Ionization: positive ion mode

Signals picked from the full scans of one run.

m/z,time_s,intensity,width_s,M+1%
683.823,247,3.7e4,1,-
570.031,247,3.6e4,1,-
678.391,247,3.3e4,1,-
567.326,247,2.9e4,2,-
855.528,247,2.1e4,2,-
560.509,247,2.0e4,2,-
573.679,248,6.4e4,2,129
684.616,248,5.8e4,1,-
568.532,248,5.8e4,2,92
564.681,248,5.7e4,3,-
687.626,248,5.6e4,2,-
848.024,248,5.1e4,2,162
575.186,248,5.0e4,2,-
685.198,248,5.0e4,2,-
682.826,248,4.5e4,2,-
685.395,248,4.0e4,1,-
574.677,248,3.8e4,2,-
688.398,248,3.5e4,2,-
691.633,248,3.3e4,2,-
668.610,248,3.2e4,1,-
692.625,248,3.1e4,1,-
686.397,248,3.1e4,1,-
574.828,248,2.6e4,1,-
199.126,248,2.3e4,6,-
626.378,248,2.2e4,2,-
583.192,248,6.3e4,2,-
581.685,248,5.7e4,2,91
581.516,248,5.3e4,2,-
860.276,248,5.1e4,2,117
859.034,248,4.8e4,2,147
696.430,248,4.7e4,2,-
701.429,248,4.6e4,1,-
265.163,248,4.2e4,8,-
598.347,248,4.2e4,2,-
584.835,248,4.1e4,2,-
583.836,248,3.7e4,2,-
861.761,248,3.6e4,1,-
584.679,248,3.5e4,2,-
560.342,248,3.3e4,4,-
578.332,248,3.2e4,2,-
581.835,248,2.9e4,2,-
590.023,248,2.6e4,2,-
592.839,248,2.6e4,1,-
680.395,248,2.1e4,2,-
701.628,248,6.5e4,2,-
870.541,248,6.3e4,2,-
871.531,248,6.2e4,2,59
871.777,248,5.9e4,2,-
585.024,248,5.5e4,2,-
584.539,248,4.8e4,2,-
696.636,248,4.2e4,1,-
585.687,248,3.6e4,1,-
503.305,248,3.4e4,5,-
702.804,248,3.4e4,2,-
697.407,248,3.3e4,2,-
702.610,248,3.1e4,1,-
767.462,248,3.1e4,3,-
873.025,248,2.7e4,1,-
589.337,248,2.6e4,1,-
133.085,248,2.6e4,8,-
702.408,248,2.4e4,1,-
353.217,248,1.6e4,3,-
591.046,248,6.7e4,1,38
882.537,248,5.8e4,2,61
591.189,248,4.9e4,3,-
592.360,248,4.8e4,2,119
590.548,248,4.7e4,2,-
592.191,248,4.6e4,2,79
582.355,248,4.1e4,5,-
711.037,248,4.1e4,2,-
882.285,248,3.9e4,2,113
265.166,248,3.7e4,6,-
881.046,248,3.5e4,1,-
711.414,248,3.5e4,2,-
883.774,248,3.3e4,1,-
599.344,248,3.3e4,2,-
715.235,248,3.0e4,2,-
309.191,248,2.6e4,6,-
711.813,248,2.5e4,1,-
503.314,248,2.5e4,3,-
712.615,248,2.4e4,2,-
717.249,249,6.6e4,2,-
892.302,249,6.4e4,2,74
719.239,249,6.4e4,2,-
893.542,249,5.4e4,2,66
605.204,249,5.4e4,2,113
610.855,249,5.2e4,2,-
595.842,249,5.0e4,2,67
221.138,249,4.4e4,7,-
177.111,249,3.9e4,8,-
723.442,249,3.6e4,7,-
599.868,249,3.5e4,2,-
593.188,249,3.5e4,2,-
893.294,249,3.5e4,2,146
714.445,249,3.4e4,3,-
714.244,249,3.4e4,2,-
606.846,249,3.3e4,1,82
525.316,249,2.7e4,2,-
516.313,249,2.5e4,5,-
721.619,249,2.5e4,1,-
